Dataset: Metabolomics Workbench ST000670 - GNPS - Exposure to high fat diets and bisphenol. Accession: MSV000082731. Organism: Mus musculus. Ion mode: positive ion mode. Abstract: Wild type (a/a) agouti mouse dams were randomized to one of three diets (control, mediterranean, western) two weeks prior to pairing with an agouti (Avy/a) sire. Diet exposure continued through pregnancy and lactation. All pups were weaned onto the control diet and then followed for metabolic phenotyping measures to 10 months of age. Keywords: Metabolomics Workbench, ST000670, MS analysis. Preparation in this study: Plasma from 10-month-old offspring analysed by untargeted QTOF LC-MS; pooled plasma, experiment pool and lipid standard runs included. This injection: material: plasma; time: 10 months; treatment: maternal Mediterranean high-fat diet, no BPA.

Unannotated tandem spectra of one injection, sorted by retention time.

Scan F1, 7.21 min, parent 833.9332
800.6154[100]
184.0733[76]
813.6174[42]
812.6154[41]
775.5231[14]
651.5323[12]
814.6234[8]
650.5190[3]
185.0760[3]
746.6039[2]

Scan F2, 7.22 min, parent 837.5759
184.0727[100]
185.0755[26]
834.9352[14]
124.9994[5]
184.9603[3]

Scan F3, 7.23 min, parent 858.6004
858.5972[100]
837.6168[18]
799.5225[16]
675.5292[13]
184.0729[8]
800.6139[2]
185.0758[2]
653.5466[1]
855.8499[1]

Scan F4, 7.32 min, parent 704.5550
563.5386[100]
704.5596[83]
337.2740[30]
658.5399[25]
641.5134[14]
605.3121[13]
623.5010[11]
279.1156[8]
361.2725[4]
339.2883[4]

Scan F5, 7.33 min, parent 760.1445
579.5341[100]
184.0729[30]
253.2511[3]
327.2886[2]
296.2941[2]

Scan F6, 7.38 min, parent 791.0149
184.0731[100]
185.0761[29]
186.0775[10]
788.0920[4]
124.9992[3]

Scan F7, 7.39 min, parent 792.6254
792.6293[100]
184.0728[19]
790.6203[14]
185.0762[7]
186.0773[6]
187.0797[1]
790.0920[1]

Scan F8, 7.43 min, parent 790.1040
184.0730[100]
185.0759[26]
124.9995[5]
186.0774[4]
787.0879[3]
788.0869[3]

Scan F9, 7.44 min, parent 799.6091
184.0726[100]
788.6142[85]
789.6179[31]
790.6219[27]
751.5254[12]
185.0757[10]
627.5302[7]
658.5762[4]
605.5507[3]
186.0771[3]

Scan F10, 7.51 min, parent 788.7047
184.0732[100]
786.0925[15]
184.9606[5]
124.9999[5]
524.3713[4]
185.0719[3]
86.0974[2]

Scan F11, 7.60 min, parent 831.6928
831.6945[100]
799.6699[57]
184.0732[45]
773.6472[4]
781.6593[1]

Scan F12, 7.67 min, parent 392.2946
149.0224[100]
150.0259[50]
167.0328[13]
168.0363[8]
280.1615[7]
71.0864[3]
279.1597[3]
57.0715[3]

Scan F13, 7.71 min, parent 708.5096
663.4526[100]
607.3916[59]
551.3286[54]
495.2662[52]
708.5105[49]
439.2038[14]
680.4860[3]
383.1415[3]

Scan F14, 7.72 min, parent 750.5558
750.5587[100]
721.5056[58]
88.1122[10]
663.4550[6]
184.0726[4]
580.5369[4]
708.5109[4]
551.3267[1]
607.3845[1]
185.0754[1]

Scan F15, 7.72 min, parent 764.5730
750.5568[100]
184.0725[28]
750.6243[24]
579.5358[11]
721.5053[10]
185.0764[7]
102.1284[6]
663.4521[4]
607.3937[4]
623.5767[4]

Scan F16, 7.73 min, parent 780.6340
389.3059[100]
639.5709[57]
392.2931[40]
764.6005[21]
184.0726[10]
512.3132[7]
721.4792[4]
307.2998[4]
762.5834[3]
597.4862[3]

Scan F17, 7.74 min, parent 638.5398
603.5254[100]
601.5190[53]
340.2916[48]
339.2877[38]
338.2768[37]
621.5325[26]
341.2968[25]
337.2738[17]
602.5268[9]
620.5945[5]

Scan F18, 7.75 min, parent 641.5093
641.5103[100]
603.5256[47]
638.5642[32]
340.2935[18]
338.2785[14]
339.2841[14]
341.2955[13]
601.5200[10]
621.5380[9]
638.6117[8]

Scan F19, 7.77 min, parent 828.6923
802.6321[100]
184.0730[31]
666.6395[22]
648.6322[9]
810.6735[3]

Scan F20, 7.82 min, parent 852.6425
852.6453[100]
840.6420[77]
184.0722[23]
793.5698[3]
782.5731[2]

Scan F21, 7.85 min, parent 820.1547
816.6807[100]
184.0727[21]
185.0763[5]
186.0766[3]
758.5697[3]
762.5997[3]
760.6198[2]

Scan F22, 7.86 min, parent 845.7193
835.6643[100]
787.6670[71]
776.5912[41]
652.5941[32]
184.0728[16]
787.6024[12]
845.7172[10]
786.5435[2]

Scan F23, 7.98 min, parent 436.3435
413.2653[100]
436.3420[88]
149.0224[85]
391.2848[75]
167.0332[15]
279.1595[12]
301.1400[6]
261.1472[4]
71.0866[4]
353.2055[2]

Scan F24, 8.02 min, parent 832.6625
832.6611[100]
816.6482[39]
184.0731[13]
773.5084[5]
649.5162[4]
361.2734[1]
472.3527[1]
774.6360[1]
691.5977[1]

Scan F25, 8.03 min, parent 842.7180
832.6614[100]
184.0725[87]
832.5786[30]
784.5795[8]
649.5165[7]
773.5050[7]

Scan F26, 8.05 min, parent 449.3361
149.0227[100]
391.2857[21]
59.0622[15]
167.0349[7]
279.1585[5]
449.3313[4]

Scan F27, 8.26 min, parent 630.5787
630.5798[100]
569.4366[31]
551.6298[16]
100.1128[3]
569.5334[1]
551.5008[1]
422.3622[1]
421.3595[1]
613.4398[1]
478.4298[1]

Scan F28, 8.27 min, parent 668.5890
662.6057[100]
664.5980[99]
629.5476[98]
668.5977[90]
339.2887[51]
650.6343[35]
337.2727[26]
647.5540[23]
365.3051[23]
367.3177[20]

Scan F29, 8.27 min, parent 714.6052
669.5411[100]
714.6082[11]
668.5955[11]
668.6447[7]
669.6163[7]
369.3539[7]
664.6125[4]
662.6103[3]
339.2919[3]
669.6566[3]

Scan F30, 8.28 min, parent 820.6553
820.6612[100]
806.5679[74]
184.0726[11]
806.6446[10]
669.5433[5]
762.5989[5]
747.4907[2]
387.2889[2]

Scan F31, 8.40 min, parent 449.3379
149.0227[100]
59.0622[72]
449.3377[42]
391.2843[23]
167.0333[7]
279.1574[7]
191.0701[3]
209.0806[2]

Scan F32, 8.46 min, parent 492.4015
102.1279[100]
475.3051[20]
492.4055[16]
363.1769[16]
419.2356[10]
251.0428[7]
419.2499[4]
149.0219[4]
60.0799[3]
307.1157[3]

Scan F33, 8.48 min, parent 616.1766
579.5328[100]
616.1742[79]
327.2881[16]
341.3021[12]
614.5668[11]
313.2721[10]
557.1608[9]
581.5364[4]
580.5363[4]
515.4113[3]

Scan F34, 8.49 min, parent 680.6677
680.6659[100]
264.2684[25]
630.6183[22]
59.0624[17]
663.4519[8]
282.2799[4]
612.6049[4]
662.6421[3]
604.6016[3]
252.2687[3]

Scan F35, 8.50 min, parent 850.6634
850.6639[100]
776.6516[35]
184.0724[14]
680.6674[6]
791.5946[5]
776.5707[3]
635.6291[1]
645.6184[1]
667.5966[1]
577.5151[1]

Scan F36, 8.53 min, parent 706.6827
670.6111[100]
706.6829[70]
59.0623[12]
630.6179[3]

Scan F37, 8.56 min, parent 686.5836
644.5950[100]
686.5825[79]
633.6283[18]
630.6198[5]
651.6434[5]
265.2706[5]
264.2657[3]
615.6169[3]
266.2766[3]
642.5236[3]

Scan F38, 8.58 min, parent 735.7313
735.7330[100]
709.7176[42]
630.6190[36]
88.1125[33]
648.6262[15]
604.6027[10]
184.0730[7]
264.2692[7]
612.6058[5]
709.5166[5]

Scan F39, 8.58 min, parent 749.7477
735.7341[100]
735.5789[65]
630.6192[40]
749.7481[38]
648.6313[22]
709.7091[14]
102.1280[14]
608.6018[11]
282.2787[9]
735.6518[8]

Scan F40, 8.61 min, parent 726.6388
369.3505[100]
726.6371[51]
722.6049[41]
703.5647[33]
687.5663[8]
319.2263[6]
722.5027[5]
698.5933[4]
704.5920[4]
301.2160[3]

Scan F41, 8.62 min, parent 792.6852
760.5827[100]
184.0728[20]
760.2180[19]
493.3900[5]
88.1125[4]
299.0615[3]
761.2354[2]
619.5991[2]
505.1044[2]
750.6442[2]

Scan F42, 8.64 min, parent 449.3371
59.0621[100]
449.3395[51]
436.3405[36]
391.2841[35]
149.0238[28]
279.1625[9]
167.0311[8]
436.3151[2]

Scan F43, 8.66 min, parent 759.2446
184.0729[100]
739.6356[59]
727.5630[52]
299.0620[27]
504.1084[26]
430.0910[17]
300.0623[17]
739.5190[17]
739.5707[15]
185.0759[11]

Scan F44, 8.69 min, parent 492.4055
149.0227[100]
102.1275[26]
391.2833[14]
167.0332[5]
492.4022[5]
475.3004[4]
279.1579[4]
121.0262[4]
363.1720[3]

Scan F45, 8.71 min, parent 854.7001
854.6978[100]
829.6988[70]
184.0721[22]
829.5549[6]

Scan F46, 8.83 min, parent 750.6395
750.6351[100]
739.6263[73]
727.5618[13]
369.3499[10]
739.5443[6]
88.1123[4]
709.3591[3]
739.5092[3]

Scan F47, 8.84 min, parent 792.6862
763.6259[100]
792.6838[94]
88.1125[16]
184.0719[8]
310.3114[6]
750.6379[4]
385.2735[3]
750.5539[3]
616.1721[3]
387.2891[2]

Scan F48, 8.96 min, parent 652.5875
634.6406[100]
265.2706[19]
647.5555[19]
264.2675[15]
652.5898[9]
616.6298[8]
266.2745[7]
612.5933[4]
283.2816[3]
633.6344[3]

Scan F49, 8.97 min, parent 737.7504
672.6257[100]
737.7499[79]
88.1124[27]
632.6320[14]
650.6425[6]
264.2673[3]

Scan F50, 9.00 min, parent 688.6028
688.5996[100]
369.3455[16]
633.5795[15]
656.6462[10]
668.6152[9]
339.2890[5]
503.3064[3]
367.3321[2]
671.5790[2]
656.5970[1]

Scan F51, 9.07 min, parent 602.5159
88.1122[100]
602.5161[93]
279.0939[74]
219.0556[63]
195.0175[54]
149.0226[47]
195.0496[37]
237.0625[33]
212.1131[24]
219.0908[24]

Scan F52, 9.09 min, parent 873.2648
830.7026[100]
184.0723[37]
830.5678[25]
786.6032[18]
873.2709[17]
771.4883[3]
806.5696[3]

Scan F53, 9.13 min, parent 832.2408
758.5689[100]
184.0728[22]
832.2394[12]
773.5081[8]
649.5155[8]
355.0688[3]

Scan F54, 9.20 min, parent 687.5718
687.5692[100]
383.3306[85]
684.6147[15]
467.4100[7]
319.2234[6]
439.3771[3]
411.3474[3]
369.3525[3]
523.4749[2]

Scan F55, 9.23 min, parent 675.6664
640.6279[100]
360.3520[65]
675.6665[18]
658.6393[3]

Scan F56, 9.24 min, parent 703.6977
680.6223[100]
703.6983[86]

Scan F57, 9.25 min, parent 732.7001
732.6987[100]
369.3510[58]
703.6947[31]
730.5579[21]
184.0714[15]
695.5854[15]
88.1120[13]
367.3381[13]
370.3540[10]
730.6127[10]

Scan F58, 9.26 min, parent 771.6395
732.7010[100]
732.5521[92]
711.5667[18]
640.6288[18]
431.2858[13]
184.0730[12]
369.3477[12]
491.2899[11]
732.6257[10]
703.7067[9]

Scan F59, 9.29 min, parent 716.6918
711.5699[100]
716.6920[56]
59.0623[27]
642.6338[15]
343.2240[7]

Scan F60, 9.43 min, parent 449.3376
413.2670[100]
59.0628[27]
301.1400[6]

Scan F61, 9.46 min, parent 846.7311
846.7219[100]
806.5688[77]
184.0727[14]
788.6132[12]
759.5701[9]
806.7374[5]
623.4988[2]
806.6912[2]

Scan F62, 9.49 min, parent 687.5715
685.5536[100]
687.5631[54]
369.3518[50]
317.2071[13]
319.2275[11]

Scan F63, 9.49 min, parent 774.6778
774.6756[100]
687.5634[78]
369.3512[58]
685.5545[50]
88.1123[24]
319.2251[9]
317.2090[5]
184.0729[5]
189.1657[3]
259.2412[2]

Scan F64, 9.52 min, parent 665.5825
370.3544[100]
665.5760[77]
371.3593[74]
369.3521[45]
296.2291[31]
277.2152[23]
295.2258[23]
278.2185[13]
297.2313[12]
367.3341[12]

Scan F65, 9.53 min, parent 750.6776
750.6755[100]
88.1123[18]
712.5721[8]
712.6453[7]
495.4402[3]
467.4098[2]
439.3779[2]
748.2771[1]
523.4730[1]

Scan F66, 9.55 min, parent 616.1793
616.1788[100]
445.3627[19]
557.1721[14]
445.3871[5]
291.2330[5]
427.3586[4]
307.2983[4]
151.0742[2]
289.2879[2]
307.3215[2]

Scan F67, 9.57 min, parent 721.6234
711.5665[100]
721.6224[68]
709.5565[45]
343.2238[10]
59.0626[9]
341.2136[5]
580.5395[5]
709.6292[5]
711.6405[4]
708.6353[2]

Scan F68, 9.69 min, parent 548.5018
492.4008[100]
478.3898[76]
475.4126[57]
419.3532[35]
149.0594[35]
548.5043[28]
475.2918[27]
363.1729[26]
413.2654[14]
307.1038[14]

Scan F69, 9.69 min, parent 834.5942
834.6017[100]
579.5350[68]
184.0725[16]
694.5320[10]
577.5228[3]
694.6028[3]
775.5281[2]
492.4150[2]
253.2547[1]

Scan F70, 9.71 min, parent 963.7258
890.7219[100]
623.5054[17]
569.4558[16]
655.4909[10]
873.7017[9]
591.4983[8]
617.5157[8]
291.2307[7]
577.5204[7]
599.4974[5]

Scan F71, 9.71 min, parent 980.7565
963.7308[100]
980.7553[25]
655.4933[11]
291.2316[8]

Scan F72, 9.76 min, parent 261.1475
158.0158[100]
134.9978[58]
196.0174[53]
98.9732[48]
159.0118[48]
195.0175[47]
176.0229[44]
141.0047[40]
116.9868[36]
177.0214[33]

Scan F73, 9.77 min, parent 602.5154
88.1121[100]
212.1153[34]
441.3145[7]
525.2169[6]
261.1104[4]
219.0687[4]
280.2610[3]
413.2882[3]
88.0770[3]

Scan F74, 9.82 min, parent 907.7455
892.7381[100]
907.7499[53]
571.4725[25]
573.4869[17]
875.7125[12]
621.4852[11]
547.4719[11]
595.4720[9]
597.4855[8]
623.5049[5]

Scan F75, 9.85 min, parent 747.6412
747.6359[100]
740.6751[38]
734.6414[32]
59.0622[32]
467.4030[18]
523.4706[17]
495.4399[12]
734.5726[12]
551.4967[7]
439.3728[5]

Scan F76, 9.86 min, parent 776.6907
747.6384[100]
776.6866[78]
88.1120[26]
740.6766[25]
734.6324[17]
467.4091[15]
523.4719[11]
747.7683[9]
734.5601[8]
495.4374[6]

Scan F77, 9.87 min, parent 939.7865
918.7541[100]
597.4853[90]
939.7881[85]
623.5025[40]
621.4879[36]
573.4871[26]
901.7241[22]
337.2730[16]
599.5026[15]
647.4998[9]

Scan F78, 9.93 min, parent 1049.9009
1049.8990[100]
968.7698[31]
647.5032[24]
623.5033[15]
184.0723[14]
1031.9022[7]
951.7401[4]
671.5038[4]
337.2738[3]
621.4879[2]

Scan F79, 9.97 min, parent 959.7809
623.5035[100]
647.5018[22]
959.7784[20]
337.2745[18]
944.7702[17]
599.5015[14]
927.7382[10]
269.2270[6]
203.1785[6]
287.2380[5]

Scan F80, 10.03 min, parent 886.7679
573.4874[100]
886.7732[86]
599.5038[71]
853.7291[11]
59.0615[6]
575.5037[5]
571.4720[5]
263.2364[4]
870.7562[3]
601.5164[3]

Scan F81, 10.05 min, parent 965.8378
965.8340[100]
599.5040[83]
623.5037[48]
88.1125[15]
903.7443[11]
920.7734[11]
337.2747[10]
601.5182[8]
573.4893[6]
625.5168[4]

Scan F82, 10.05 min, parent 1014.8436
1014.8456[100]
965.7030[51]
965.8331[49]
88.1127[11]
966.6967[3]
599.5101[2]
623.5024[2]
1011.5574[1]

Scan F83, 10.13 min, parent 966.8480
966.8500[100]
961.8008[29]
88.1129[21]
946.7881[3]
625.5235[3]
599.5042[3]
649.5239[2]
601.5215[2]
929.7601[2]
603.5393[2]

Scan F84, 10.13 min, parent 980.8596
966.8493[100]
980.8623[58]
102.1276[14]
961.7997[13]
963.7393[10]
967.7233[4]
966.7114[2]
603.5370[2]
966.6702[2]
625.5208[2]

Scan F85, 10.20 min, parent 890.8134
884.7718[100]
890.8177[68]
587.5003[49]
599.5021[22]
601.5192[19]
867.7413[19]
585.4899[18]
88.1127[12]
575.5056[9]
589.5189[9]

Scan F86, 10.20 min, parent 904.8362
890.8210[100]
884.7727[52]
890.7418[30]
904.8284[22]
587.5029[13]
601.5186[10]
577.5206[8]
599.5030[8]
102.1281[8]
867.7363[8]

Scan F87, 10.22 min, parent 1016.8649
1016.8651[100]
951.7452[32]
987.8087[27]
88.1126[18]
927.6926[5]
951.8163[4]
956.7307[3]
902.7370[2]
927.7371[2]
987.7469[2]

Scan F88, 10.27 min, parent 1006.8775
942.8492[100]
1006.8777[65]
102.1280[18]

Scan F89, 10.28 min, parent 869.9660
782.5686[100]
577.5251[24]
853.7387[19]
184.0692[9]
573.4858[8]
217.1926[5]

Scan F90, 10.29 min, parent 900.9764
601.5127[100]
603.5252[79]
602.5217[71]
883.7666[63]
600.5074[52]
599.5029[25]
865.7559[6]
576.5070[6]
577.5109[6]
627.5290[6]

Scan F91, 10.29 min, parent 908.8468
603.5253[100]
601.5126[94]
602.5223[90]
600.5074[60]
890.8345[28]
883.7676[25]
599.5035[14]
908.8465[13]
900.7964[12]
604.6023[11]

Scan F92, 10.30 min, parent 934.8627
913.7963[100]
916.8463[42]
934.8516[20]
630.6191[19]
264.2677[8]
612.6099[8]
890.8323[8]
613.5210[5]
604.6062[4]
603.5286[3]

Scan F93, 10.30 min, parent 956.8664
956.8604[100]
943.8517[39]
102.1281[35]
943.7142[12]
939.7675[4]
916.8495[2]
934.7973[1]
913.7915[1]
631.5311[1]
60.0820[1]

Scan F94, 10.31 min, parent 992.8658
992.8649[100]
88.1127[18]
956.8585[17]
956.7723[9]
939.7618[1]
943.8588[1]

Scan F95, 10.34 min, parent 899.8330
602.5215[100]
882.7628[99]
600.5070[88]
601.5190[68]
599.5041[56]
576.5078[48]
626.5240[44]
604.5386[38]
575.5049[32]
603.5372[21]

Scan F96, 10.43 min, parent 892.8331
886.7846[100]
868.8452[26]
589.5187[25]
892.8205[24]
587.5023[20]
601.5172[17]
869.7598[10]
577.5173[7]
599.5065[7]
613.5166[6]

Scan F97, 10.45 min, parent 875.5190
575.5002[100]
601.5161[91]
576.5040[89]
602.5198[81]
577.5154[80]
578.5187[67]
604.5352[43]
858.7611[37]
603.5342[36]
263.2369[7]

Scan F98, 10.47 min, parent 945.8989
88.1134[100]
89.1158[10]

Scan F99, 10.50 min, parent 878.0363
578.5173[100]
577.5117[94]
603.5270[75]
604.5314[72]
579.5270[65]
576.5069[48]
580.5298[46]
602.5233[34]
860.7701[21]
605.5414[16]

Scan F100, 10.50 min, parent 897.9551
877.7935[100]
577.5125[66]
578.5142[59]
603.5276[43]
604.5309[39]
579.5240[34]
576.5066[28]
580.5292[23]
602.5200[18]
551.5027[9]

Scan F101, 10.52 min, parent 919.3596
919.3569[100]
614.8970[63]
613.8929[34]
612.8852[5]
916.3371[4]
615.8998[4]
611.8774[3]

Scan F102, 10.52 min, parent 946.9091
614.8951[100]
919.3514[64]
613.8914[53]
88.1127[11]
615.8994[6]
102.1281[5]
612.8843[4]
89.1162[2]

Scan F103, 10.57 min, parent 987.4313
976.8324[100]
629.5487[33]
959.8060[13]
655.5635[9]
631.5625[8]
677.5504[8]
987.4274[7]
649.5209[6]
679.5671[5]
653.5507[5]

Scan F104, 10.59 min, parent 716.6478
369.3511[100]
395.3665[44]
370.3547[40]
371.3576[29]
161.1311[10]
147.1159[8]
243.2096[7]
257.2247[7]
287.2725[6]
259.2414[6]

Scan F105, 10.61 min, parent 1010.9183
888.7993[100]
589.5178[37]
1010.9146[23]
591.5338[18]
603.5353[16]
601.5182[16]
575.5066[8]
615.5363[7]
102.1269[6]
871.7782[4]

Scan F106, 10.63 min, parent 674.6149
369.3519[100]
370.3547[48]
397.3089[12]
385.3075[11]
305.2470[7]
465.3762[6]
505.4736[6]
386.3145[5]
291.2305[5]
306.2507[5]

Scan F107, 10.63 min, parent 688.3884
674.5954[100]
673.5901[37]
369.3499[21]
370.3552[18]
386.3093[3]
385.3081[3]
305.2440[2]
674.5021[2]
301.2850[2]

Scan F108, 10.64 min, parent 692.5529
370.3556[100]
371.3594[65]
369.3523[46]
675.5989[3]
161.1315[2]
147.1160[2]

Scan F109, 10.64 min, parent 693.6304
371.3593[100]
370.3555[95]
693.6293[41]
372.3622[34]
369.3517[29]
161.1321[3]
147.1156[3]
676.6037[3]
162.1347[3]
244.2136[2]

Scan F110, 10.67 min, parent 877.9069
578.5209[100]
604.5369[94]
577.5176[84]
603.5333[68]
860.7798[14]
576.5078[8]
579.5308[8]
580.0945[6]
874.9967[6]
265.2535[6]

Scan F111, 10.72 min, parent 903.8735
604.5375[100]
603.5347[67]
606.5535[19]
602.5238[17]
630.5546[13]
886.7943[12]
605.5515[10]
601.5200[9]
578.5229[8]
881.7575[6]

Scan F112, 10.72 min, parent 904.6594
604.5397[100]
605.5432[91]
603.5334[42]
606.5546[14]
602.5232[12]
607.5576[11]
887.7988[9]
631.5579[8]
630.5537[8]
578.5212[6]

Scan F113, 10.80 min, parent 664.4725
649.5884[100]
369.3500[34]
361.3108[11]
373.3072[8]

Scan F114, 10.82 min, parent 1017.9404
1017.9358[100]
369.3511[54]
890.8158[31]
591.5332[15]
603.5329[7]
617.5492[6]
577.5183[4]
593.5465[3]
737.6931[2]
647.5783[2]

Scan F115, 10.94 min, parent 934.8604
631.5668[100]
603.5348[49]
633.5815[33]
934.8642[31]
601.5197[21]
930.8476[15]
629.5494[12]
657.5812[7]
605.5452[7]
575.5033[5]

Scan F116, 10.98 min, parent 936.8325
397.3836[100]
88.1134[47]
591.5743[9]
694.6550[9]
579.5334[4]
919.8075[2]
243.2115[2]
257.2300[2]

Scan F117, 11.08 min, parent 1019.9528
1019.9543[100]
369.3518[47]
565.5546[24]
862.8220[12]
589.5557[12]
575.5043[4]
563.5400[3]
561.5236[3]
737.6960[3]
845.7887[2]

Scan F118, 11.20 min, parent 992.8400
958.8794[100]
992.8472[55]
671.5759[37]
659.5964[33]
661.6130[21]
601.5187[16]
631.5641[12]
629.5504[9]
603.5331[9]
633.5832[5]
